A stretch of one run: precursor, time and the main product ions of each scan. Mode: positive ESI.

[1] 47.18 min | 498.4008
data = [(382.2351, 1000), (337.2135, 889), (355.2241, 448), (481.3038, 424), (354.2401, 321), (272.1979, 288), (454.2928, 287), (471.3195, 118), (453.3092, 117), (368.2558, 100), (210.1496, 87), (436.2824, 72), (481.3402, 62), (227.1762, 51), (255.1714, 48), (482.3455, 42)]

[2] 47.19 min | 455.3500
data = [(455.3496, 1000), (436.3363, 855), (337.2317, 226), (209.1650, 222), (210.1683, 217), (418.3260, 79), (226.1915, 76), (336.2284, 75), (227.1949, 72), (437.3395, 57), (210.1489, 55), (211.1523, 52), (327.2839, 39)]

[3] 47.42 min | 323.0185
data = [(323.0186, 1000), (304.0241, 827), (305.0275, 126), (295.0238, 124), (251.0340, 96)]

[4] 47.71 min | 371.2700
data = [(354.2385, 1000), (337.2122, 360), (244.2021, 126), (336.2282, 100), (353.2549, 59)]

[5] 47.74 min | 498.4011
data = [(481.3018, 1000), (337.2125, 435), (382.2336, 363), (482.3410, 254), (454.3468, 237), (354.2388, 227), (355.2229, 222), (368.2546, 200), (372.2655, 160), (482.2850, 156), (463.2920, 120), (481.3410, 107), (272.1968, 100), (371.2657, 96), (454.2914, 95), (464.2742, 80), (481.1031, 70), (368.2165, 67), (468.3048, 63), (244.2023, 63), (453.3345, 56), (372.3056, 53)]

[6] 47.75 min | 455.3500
data = [(455.3494, 1000), (436.3361, 964), (209.1649, 231), (337.2315, 226), (210.1682, 214), (336.2282, 82), (418.3258, 79), (226.1914, 77), (227.1948, 73), (210.1489, 58), (437.3393, 55), (211.1521, 52)]

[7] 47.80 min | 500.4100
data = [(372.2643, 1000), (482.3067, 967), (482.2800, 444), (482.3431, 367), (355.2377, 297), (338.2154, 295), (383.2365, 284), (483.2897, 210), (483.3427, 202), (337.2123, 189), (356.2267, 146), (455.2945, 132), (373.2668, 131), (369.2574, 128), (354.2386, 100), (482.1083, 85), (382.2330, 66), (455.2469, 59), (273.1998, 57), (244.2028, 56), (465.2798, 55), (272.1961, 55)]

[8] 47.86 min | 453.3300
data = [(435.3351, 1000), (336.2299, 125), (209.1659, 113), (226.1926, 57)]

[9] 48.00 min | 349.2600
data = [(340.2593, 1000), (321.0507, 272), (276.7278, 172), (303.0400, 74), (331.0714, 64)]

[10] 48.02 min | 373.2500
data = [(355.2227, 1000), (337.2122, 381), (373.2484, 318), (245.2011, 42)]

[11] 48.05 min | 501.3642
data = [(483.3181, 1000), (484.3014, 254), (465.3076, 112), (337.2125, 95), (382.2342, 89), (370.2333, 88), (358.2701, 86), (354.2385, 73), (466.2897, 62), (457.3387, 58), (353.2072, 55), (210.1491, 51), (413.1334, 43), (447.2974, 41), (438.2962, 41)]

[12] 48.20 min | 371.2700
data = [(354.2385, 1000), (337.2122, 367), (244.2021, 130), (336.2282, 103), (353.2551, 60), (227.1755, 43)]

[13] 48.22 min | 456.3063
data = [(437.3393, 1000), (210.1683, 144), (438.3422, 125), (338.2345, 124), (209.1649, 118), (337.2318, 73), (211.1716, 61), (419.3293, 50), (435.3333, 47), (227.1949, 42)]

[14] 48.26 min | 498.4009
data = [(481.3036, 1000), (337.2135, 262), (382.2348, 231), (482.3438, 215), (482.2876, 203), (481.3352, 192), (354.2396, 182), (454.3494, 178), (355.2245, 125), (463.2916, 89), (372.2498, 74), (464.2769, 73), (481.3656, 62), (454.2978, 57), (371.2673, 55), (372.3054, 55), (368.2540, 49), (453.3365, 45), (481.1036, 43), (272.1980, 42), (358.2712, 42), (210.1494, 41)]

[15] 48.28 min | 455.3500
data = [(455.3495, 1000), (436.3362, 831), (209.1649, 218), (337.2316, 213), (210.1682, 198), (336.2283, 78), (226.1914, 76), (418.3260, 74), (227.1948, 69), (210.1489, 58), (211.1522, 53), (437.3394, 49), (327.2838, 35)]

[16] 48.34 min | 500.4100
data = [(482.3068, 1000), (482.2820, 773), (369.2013, 441), (338.2152, 333), (483.3394, 327), (482.3437, 273), (483.2957, 272), (383.2364, 253), (355.2411, 223), (372.2505, 192), (355.2235, 172), (337.2124, 163), (356.2258, 134), (354.2379, 128), (242.1384, 125), (464.2961, 121), (259.1656, 106), (382.2332, 105), (455.2942, 103), (369.2555, 95), (465.2798, 92), (464.2751, 89)]

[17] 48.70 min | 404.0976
data = [(386.2367, 1000), (385.0816, 253), (372.2208, 250), (354.2109, 168), (385.2333, 167), (386.0849, 165), (307.2015, 104), (359.0592, 97), (306.2174, 60), (387.0751, 47)]

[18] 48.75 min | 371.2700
data = [(354.2385, 1000), (337.2122, 358), (244.2021, 136), (336.2282, 102), (353.2554, 57), (353.2072, 56), (227.1755, 40)]

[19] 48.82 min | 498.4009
data = [(481.3021, 1000), (454.3467, 261), (482.3428, 207), (354.2396, 207), (337.2121, 193), (482.2855, 182), (382.2339, 174), (355.2228, 146), (464.2749, 134), (463.2922, 125), (371.2653, 81), (368.2550, 70), (454.2957, 50), (358.2749, 43), (266.1868, 42)]

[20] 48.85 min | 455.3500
data = [(455.3495, 1000), (436.3362, 836), (337.2316, 214), (209.1649, 212), (210.1682, 203), (336.2283, 79), (226.1915, 75), (418.3260, 71), (227.1949, 70), (437.3395, 64), (210.1489, 55), (211.1522, 54), (327.2838, 34)]

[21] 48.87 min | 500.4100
data = [(482.3061, 1000), (483.2909, 333), (483.3439, 322), (372.2645, 305), (338.2152, 233), (482.3451, 228), (383.2364, 222), (355.2400, 183), (355.2280, 156), (356.2260, 132), (337.2125, 132), (465.2798, 127), (369.2384, 113), (354.2394, 104), (464.2723, 92), (482.1073, 68), (373.2530, 67), (455.3487, 64), (464.2958, 62), (455.3011, 60), (369.2066, 54), (244.2025, 52)]

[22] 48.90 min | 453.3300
data = [(435.3335, 1000), (336.2286, 133), (209.1651, 120), (226.1917, 64)]

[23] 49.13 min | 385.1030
data = [(353.2072, 1000), (376.2700, 920), (312.7383, 192), (368.0767, 138), (368.2542, 121), (367.2025, 69), (368.2185, 46)]

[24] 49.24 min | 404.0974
data = [(386.2366, 1000), (385.0821, 159), (386.0694, 112), (354.2107, 110), (385.2325, 86), (359.0594, 73), (394.7860, 72), (372.2215, 60)]

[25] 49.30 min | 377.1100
data = [(349.0818, 1000), (377.1131, 713), (331.0714, 209), (321.0507, 126)]

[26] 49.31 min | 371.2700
data = [(354.2385, 1000), (337.2122, 352), (244.2021, 124), (336.2282, 97), (353.2552, 61), (227.1755, 40)]

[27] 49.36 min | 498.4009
data = [(481.3386, 1000), (337.2124, 153), (355.2228, 128), (255.1705, 119), (471.3543, 86)]

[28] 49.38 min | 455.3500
data = [(455.3495, 1000), (436.3362, 814), (209.1649, 218), (337.2316, 216), (210.1683, 211), (226.1915, 78), (336.2284, 76), (418.3260, 75), (227.1949, 70), (210.1489, 59), (211.1523, 56), (437.3396, 49), (327.2838, 36)]

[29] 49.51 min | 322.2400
data = [(304.0240, 1000), (194.1540, 198), (195.1573, 62)]

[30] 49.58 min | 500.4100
data = [(482.3422, 1000), (483.3259, 221), (481.3389, 212), (338.2158, 111), (356.2263, 75), (337.2125, 71), (255.1706, 62), (472.3578, 61), (355.2240, 57), (355.2393, 48)]

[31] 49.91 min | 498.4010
data = [(481.3384, 1000), (481.3029, 182), (337.2122, 177), (355.2229, 118), (354.2386, 101), (482.3201, 96), (255.1705, 74), (382.2333, 73), (471.3530, 68), (482.2868, 66), (482.3454, 65), (454.3484, 42)]

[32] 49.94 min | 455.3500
data = [(455.3495, 1000), (436.3361, 882), (209.1649, 214), (337.2315, 212), (210.1682, 200), (336.2283, 77), (418.3259, 77), (226.1914, 68), (227.1948, 65), (437.3394, 56), (210.1489, 55), (211.1522, 54)]

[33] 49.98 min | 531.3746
data = [(496.0659, 1000), (514.0754, 334), (487.3106, 175), (487.2754, 88), (497.0692, 63), (439.0929, 57), (469.2830, 56), (487.1119, 47), (459.2797, 46), (514.2693, 45), (515.0836, 42), (514.1133, 41)]

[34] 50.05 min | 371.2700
data = [(354.2386, 1000), (337.2122, 323), (244.2021, 120), (336.2282, 89), (353.2551, 63)]

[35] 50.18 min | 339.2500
data = [(307.2015, 1000), (330.7383, 187), (290.7072, 114), (180.1384, 92), (321.2172, 66), (331.2399, 41)]

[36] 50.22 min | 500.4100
data = [(355.2231, 1000), (482.3423, 489), (482.2854, 477), (337.2125, 435), (372.2496, 414), (354.2390, 191), (481.3388, 111), (242.1390, 96), (338.2158, 81), (481.3774, 55), (483.3228, 54), (464.2752, 51), (482.3809, 48), (356.2262, 47)]

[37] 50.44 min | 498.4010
data = [(481.3382, 1000), (481.3027, 298), (337.2122, 216), (355.2227, 169), (354.2384, 159), (482.3436, 117), (482.2860, 112), (255.1705, 106), (382.2333, 85), (454.3465, 75), (471.3523, 64), (482.3165, 55), (372.2492, 48)]

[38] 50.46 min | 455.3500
data = [(455.3495, 1000), (436.3362, 876), (337.2316, 222), (209.1649, 221), (210.1682, 217), (226.1914, 80), (336.2282, 77), (418.3260, 77), (227.1948, 74), (437.3394, 60), (210.1489, 59), (211.1522, 53), (327.2839, 37)]

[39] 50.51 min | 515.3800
data = [(384.2397, 1000), (470.3128, 943), (383.2375, 719), (339.2184, 595), (497.3237, 592), (338.2159, 585), (469.3322, 322), (337.2122, 299), (382.2339, 299), (356.2436, 290), (355.2418, 243), (487.3395, 236), (469.3063, 226), (273.2007, 224), (357.2288, 215), (272.1970, 207), (354.2392, 169), (496.3214, 169), (274.2030, 118), (468.3282, 79), (383.9627, 73), (210.1492, 65)]

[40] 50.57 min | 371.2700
data = [(354.2385, 1000), (337.2122, 367), (244.2021, 132), (336.2282, 100), (353.2556, 60), (227.1755, 41)]

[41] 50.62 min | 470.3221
data = [(453.3159, 1000), (356.2261, 924), (355.2227, 575), (337.2122, 419), (338.2157, 241), (354.2387, 236), (454.2910, 186), (452.3327, 179), (435.3328, 149), (244.2021, 130), (453.0819, 123), (343.3067, 101), (209.1648, 91), (210.1488, 90), (336.2280, 81), (454.3266, 78), (354.2106, 74), (344.2542, 62), (245.1859, 54), (227.1758, 53), (454.3478, 50)]

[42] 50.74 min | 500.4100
data = [(482.3418, 1000), (482.2842, 575), (355.2235, 255), (337.2120, 173), (338.2161, 145), (356.2265, 141), (483.3480, 101), (372.2498, 95), (483.2970, 85), (354.2385, 80), (383.2379, 80), (483.3155, 80), (241.1554, 64), (242.1385, 63), (464.2738, 56), (472.3568, 53), (409.9710, 48), (482.1064, 44)]

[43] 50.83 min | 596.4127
data = [(466.2909, 1000), (580.4067, 939), (579.3748, 475), (356.2542, 385), (337.2119, 311), (358.2697, 245), (579.4219, 211), (468.3064, 207), (470.3699, 140), (354.2386, 113), (562.3959, 93), (355.2226, 93), (240.1230, 64), (339.2277, 62), (563.3801, 60), (210.1487, 53), (336.2279, 44), (453.3437, 40)]

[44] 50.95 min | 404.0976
data = [(385.0817, 1000), (386.0677, 993), (371.2181, 682), (386.2802, 594), (359.0593, 538), (386.2352, 526), (372.2212, 374), (353.2070, 313), (385.2315, 279), (354.2107, 190), (371.2457, 166), (387.0739, 141), (307.2009, 115), (288.1590, 106), (387.2649, 101), (395.2592, 87), (341.1938, 87), (339.1919, 87), (245.1871, 86), (372.2494, 79), (358.0541, 74), (340.1955, 72)]

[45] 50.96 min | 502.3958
data = [(484.3249, 1000), (484.2982, 986), (458.0977, 575), (485.3051, 362), (457.3010, 248), (466.2911, 207), (355.2233, 159), (353.2069, 146), (485.0758, 134), (470.2851, 131), (457.1063, 125), (459.0996, 112), (245.1861, 104), (338.2158, 92), (385.2310, 79), (337.2115, 73), (479.7940, 71), (428.2779, 70), (493.3209, 69), (466.2568, 65), (359.2737, 63), (371.2170, 59)]

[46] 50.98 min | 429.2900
data = [(411.3048, 1000), (406.7643, 746), (412.3077, 302), (410.3204, 233), (355.2422, 200), (412.2443, 144), (411.0611, 128), (338.2158, 112), (318.9221, 103), (245.2056, 101), (411.2617, 88), (244.2020, 84), (301.2680, 78), (356.2448, 60), (354.2380, 57), (272.1973, 53), (341.0177, 53), (300.2645, 43), (339.2181, 41)]

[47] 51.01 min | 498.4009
data = [(481.3387, 1000), (481.3026, 506), (337.2121, 296), (369.2381, 220), (454.3455, 203), (355.2234, 181), (467.3222, 175), (354.2388, 169), (482.3447, 148), (482.2853, 117), (382.2334, 86), (482.3187, 69), (255.1716, 63), (453.3408, 62), (463.2924, 57), (454.2897, 48), (471.3525, 48), (464.2778, 46), (241.1563, 43), (227.1741, 41), (455.3220, 41), (354.2747, 41)]

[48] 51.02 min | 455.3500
data = [(455.3495, 1000), (436.3362, 937), (337.2317, 219), (209.1650, 217), (210.1683, 217), (226.1915, 82), (336.2284, 81), (418.3260, 79), (227.1949, 70), (437.3395, 69), (210.1489, 60), (211.1522, 54), (327.2839, 40)]

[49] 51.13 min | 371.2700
data = [(354.2385, 1000), (337.2122, 392), (244.2021, 139), (336.2282, 108), (353.2558, 60), (227.1755, 49)]

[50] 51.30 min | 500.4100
data = [(482.3423, 1000), (482.2829, 298), (355.2255, 221), (338.2157, 203), (482.3084, 191), (337.2121, 148), (483.3181, 138), (468.3269, 98), (354.2388, 91), (455.1626, 91), (356.2271, 86), (383.2375, 86), (370.2433, 80), (471.3708, 76), (372.2499, 75), (256.1739, 62), (482.1072, 60), (255.1704, 53), (242.1396, 52)]

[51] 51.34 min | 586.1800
data = [(567.3760, 1000), (549.3659, 490), (568.3792, 274), (541.1255, 206), (323.1970, 191), (337.2127, 177), (355.2233, 147), (550.3693, 74), (471.3547, 74), (341.2077, 62)]

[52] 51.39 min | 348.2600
data = [(339.2515, 1000), (343.3066, 183), (243.1704, 139), (226.1437, 68)]

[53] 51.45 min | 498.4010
data = [(453.3455, 1000), (383.2381, 138), (481.3402, 133), (453.1681, 59), (450.3213, 49), (480.3345, 47), (480.3527, 44)]

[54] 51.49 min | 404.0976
data = [(395.2773, 1000), (395.7794, 445), (394.7861, 257), (386.0677, 191), (331.7459, 175), (385.0818, 130), (340.2595, 96), (307.2018, 91), (386.2809, 87), (337.2121, 80), (359.0596, 62), (386.2355, 62), (332.2483, 58), (227.1756, 46), (210.1488, 44), (371.2443, 41)]

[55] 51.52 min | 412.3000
data = [(403.7911, 1000), (395.2777, 326), (404.2929, 295), (340.2594, 208), (395.7795, 103), (331.7460, 92), (348.7727, 65), (395.0665, 59), (403.2995, 55), (340.7618, 54), (394.7862, 52), (384.0504, 47)]

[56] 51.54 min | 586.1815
data = [(568.3785, 1000), (569.3814, 422), (550.3682, 228), (551.3707, 121), (356.2263, 69), (338.2154, 48), (324.1999, 47)]

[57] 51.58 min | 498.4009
data = [(481.3385, 1000), (481.3024, 940), (337.2121, 342), (355.2228, 259), (354.2392, 248), (382.2339, 200), (482.3439, 184), (482.2864, 154), (454.3468, 149), (482.3182, 108), (255.1708, 93), (463.2920, 90), (372.2489, 85), (455.3228, 82), (445.2815, 64), (384.2386, 62), (481.1033, 61), (368.2177, 59), (244.2020, 59), (371.2658, 55), (471.3524, 46), (454.1717, 42)]

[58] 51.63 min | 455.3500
data = [(455.3495, 1000), (436.3363, 872), (337.2317, 227), (209.1650, 221), (210.1683, 212), (418.3261, 79), (226.1915, 79), (437.3395, 76), (227.1949, 74), (336.2284, 74), (210.1490, 61), (211.1523, 56), (327.2839, 36)]

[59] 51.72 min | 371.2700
data = [(354.2385, 1000), (337.2122, 360), (244.2021, 132), (336.2282, 98), (353.2551, 57), (227.1755, 42)]

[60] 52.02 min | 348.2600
data = [(339.2515, 1000), (284.7252, 418), (343.3065, 138), (275.7199, 115), (325.2542, 85), (330.2463, 84), (210.1488, 75), (243.1704, 68), (227.1754, 52)]

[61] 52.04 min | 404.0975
data = [(386.0670, 1000), (385.0818, 609), (307.2016, 362), (359.0594, 355), (371.2445, 303), (386.2806, 280), (386.2357, 223), (395.2772, 200), (385.2476, 114), (395.7792, 110), (394.7862, 71), (372.2477, 70), (337.2138, 61), (387.0742, 55), (259.2016, 55), (387.2637, 49), (395.2405, 45), (340.7326, 41)]

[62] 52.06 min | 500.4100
data = [(482.3420, 1000), (482.3098, 396), (483.3240, 348), (482.2817, 347), (338.2158, 259), (355.2401, 207), (337.2122, 203), (355.2274, 184), (483.3483, 121), (372.2649, 120), (356.2262, 107), (354.2394, 96), (482.3779, 87), (383.2372, 86), (455.1617, 80), (369.2170, 68), (482.1111, 67), (377.1134, 64), (256.1728, 56), (241.1556, 54), (465.2863, 50), (373.2514, 45)]

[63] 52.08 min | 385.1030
data = [(353.2072, 1000), (368.0766, 409), (368.2542, 306), (367.2196, 141), (356.0554, 119), (368.2182, 118), (258.1812, 89), (367.0925, 76), (255.1707, 75), (376.2691, 73), (241.1548, 72), (226.1436, 72), (354.2387, 71), (337.2121, 67), (366.2749, 66), (366.0609, 63), (240.1598, 56), (367.2394, 55), (350.0659, 52), (244.2020, 51), (367.2710, 48), (357.0588, 42)]

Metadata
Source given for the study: environmental samples
MS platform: LTQ Orbitrap Velos Pro
Treatment: DBNPA biocide
Setting: Laurel stream
Time: day 0
Material: stream water
Health: hydraulic fracturing impacted
Microcosm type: abiotic
Study: The impacts of the biocide 2-2-dibromo-3-nitrilopropionamide on microbial community structure and degradation potential in streams impacted by hydraulic fracturing activity
